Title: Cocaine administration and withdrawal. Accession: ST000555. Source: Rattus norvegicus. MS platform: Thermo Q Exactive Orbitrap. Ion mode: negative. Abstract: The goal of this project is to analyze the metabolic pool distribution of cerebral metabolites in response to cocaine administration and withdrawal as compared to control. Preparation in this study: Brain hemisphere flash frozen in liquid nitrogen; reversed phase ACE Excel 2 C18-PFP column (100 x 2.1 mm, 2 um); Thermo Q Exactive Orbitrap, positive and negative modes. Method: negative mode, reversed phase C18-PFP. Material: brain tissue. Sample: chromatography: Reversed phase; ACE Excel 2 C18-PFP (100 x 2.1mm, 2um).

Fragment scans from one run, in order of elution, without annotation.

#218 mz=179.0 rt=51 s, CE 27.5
[178.9, 100]; [135.8, 28]; [151.1, 2]; [137.0, 2]; [161.0, 2]

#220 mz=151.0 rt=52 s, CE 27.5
[151.0, 100]; [107.9, 3]

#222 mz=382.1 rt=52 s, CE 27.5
[206.0, 100]; [250.0, 28]; [266.1, 14]; [134.0, 13]; [207.1, 7]; [115.0, 6]; [364.1, 5]; [232.0, 3]

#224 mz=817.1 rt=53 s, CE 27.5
[665.0, 100]; [503.1, 43]; [604.9, 25]; [341.1, 16]; [587.1, 11]; [545.2, 9]; [424.9, 5]; [323.2, 4]

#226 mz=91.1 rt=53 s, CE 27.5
[90.9, 100]; [71.0, 11]; [58.9, 6]; [88.9, 5]

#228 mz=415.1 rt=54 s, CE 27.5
[179.0, 100]; [262.0, 75]; [253.1, 27]; [221.0, 23]; [142.9, 16]; [161.2, 14]; [235.1, 9]; [262.9, 9]; [280.8, 7]; [323.1, 6]; [130.9, 5]; [341.1, 3]; [185.0, 3]

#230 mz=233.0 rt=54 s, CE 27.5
[78.8, 100]; [162.1, 6]; [214.0, 4]; [215.0, 4]

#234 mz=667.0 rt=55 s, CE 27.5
[503.0, 100]; [340.9, 73]; [504.0, 63]; [342.1, 29]; [605.9, 22]; [383.1, 17]; [425.0, 16]; [485.1, 13]; [588.1, 11]; [605.0, 10]; [425.9, 10]; [323.1, 8]; [546.3, 8]; [443.1, 7]

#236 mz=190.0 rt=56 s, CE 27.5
[146.0, 100]; [89.0, 9]

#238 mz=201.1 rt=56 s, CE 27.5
[156.0, 100]

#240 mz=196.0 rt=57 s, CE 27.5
[78.9, 100]; [178.9, 84]; [152.1, 60]; [135.0, 42]; [177.0, 40]; [128.9, 24]; [134.0, 8]; [158.8, 4]; [71.9, 4]; [154.1, 3]; [109.1, 3]

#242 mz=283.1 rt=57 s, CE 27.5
[151.0, 100]

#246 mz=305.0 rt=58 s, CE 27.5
[110.9, 100]

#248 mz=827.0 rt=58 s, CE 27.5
[665.2, 100]; [323.0, 84]; [503.1, 64]; [749.2, 44]; [587.0, 43]; [545.2, 29]; [604.8, 27]; [707.1, 24]; [767.0, 23]; [340.9, 19]; [664.5, 12]; [809.0, 7]; [424.7, 6]; [502.3, 3]

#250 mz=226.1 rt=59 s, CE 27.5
[208.0, 100]; [146.1, 41]; [154.0, 27]; [182.1, 25]; [165.1, 17]; [163.8, 11]; [88.9, 7]; [110.1, 6]; [209.1, 4]; [128.0, 4]

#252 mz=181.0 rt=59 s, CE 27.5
[180.9, 100]; [138.0, 61]; [137.0, 5]; [121.9, 4]; [139.0, 3]

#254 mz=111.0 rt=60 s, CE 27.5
[110.9, 100]

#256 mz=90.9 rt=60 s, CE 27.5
[90.9, 100]; [71.0, 9]; [59.0, 7]; [89.0, 4]

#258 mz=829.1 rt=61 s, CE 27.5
[665.1, 100]; [503.0, 50]; [666.2, 32]; [767.0, 21]; [749.1, 20]; [587.0, 14]; [604.9, 11]; [340.9, 11]; [750.1, 11]; [504.1, 11]; [707.1, 7]; [768.0, 6]; [545.2, 6]; [323.2, 6]

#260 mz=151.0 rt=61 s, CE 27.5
[151.1, 100]; [50.1, 16]; [100.0, 14]; [135.9, 1]

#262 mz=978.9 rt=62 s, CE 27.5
[827.2, 100]; [664.9, 30]; [767.1, 11]; [960.0, 7]; [707.3, 7]; [749.3, 6]; [587.2, 6]; [323.2, 5]; [828.5, 5]; [604.7, 5]; [687.0, 4]; [755.0, 4]; [503.1, 3]

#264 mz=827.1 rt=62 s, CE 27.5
[665.0, 100]; [503.0, 59]; [749.0, 33]; [766.9, 20]; [707.3, 13]; [586.9, 12]; [442.8, 11]; [341.0, 10]; [485.2, 6]; [383.2, 6]; [323.2, 3]; [605.0, 3]; [545.3, 3]

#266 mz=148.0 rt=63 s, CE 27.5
[147.9, 100]; [100.0, 25]; [128.9, 5]; [71.0, 1]

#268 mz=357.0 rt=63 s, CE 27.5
[277.1, 100]; [278.1, 13]

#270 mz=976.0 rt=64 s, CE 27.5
[827.1, 100]; [665.1, 18]; [767.0, 11]; [503.1, 9]; [748.9, 8]; [707.2, 8]; [323.1, 3]; [586.8, 3]

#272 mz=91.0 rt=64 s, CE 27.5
[90.9, 100]; [71.0, 10]; [58.9, 6]; [89.0, 4]

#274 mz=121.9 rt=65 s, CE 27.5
[122.0, 100]; [78.0, 9]

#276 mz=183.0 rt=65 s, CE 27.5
[165.0, 100]

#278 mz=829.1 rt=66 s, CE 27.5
[665.0, 100]; [666.1, 60]; [503.0, 54]; [604.9, 27]; [341.1, 24]; [504.2, 20]; [749.2, 15]; [767.0, 13]; [587.0, 13]; [606.1, 10]; [768.0, 10]; [545.2, 10]; [750.1, 9]; [708.1, 9]

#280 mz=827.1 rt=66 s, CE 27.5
[665.2, 100]; [502.9, 64]; [749.0, 35]; [766.9, 23]; [340.9, 19]; [587.0, 16]; [604.9, 16]; [707.3, 15]; [545.3, 11]; [664.6, 7]; [383.2, 6]; [443.2, 4]; [485.1, 4]; [425.0, 3]
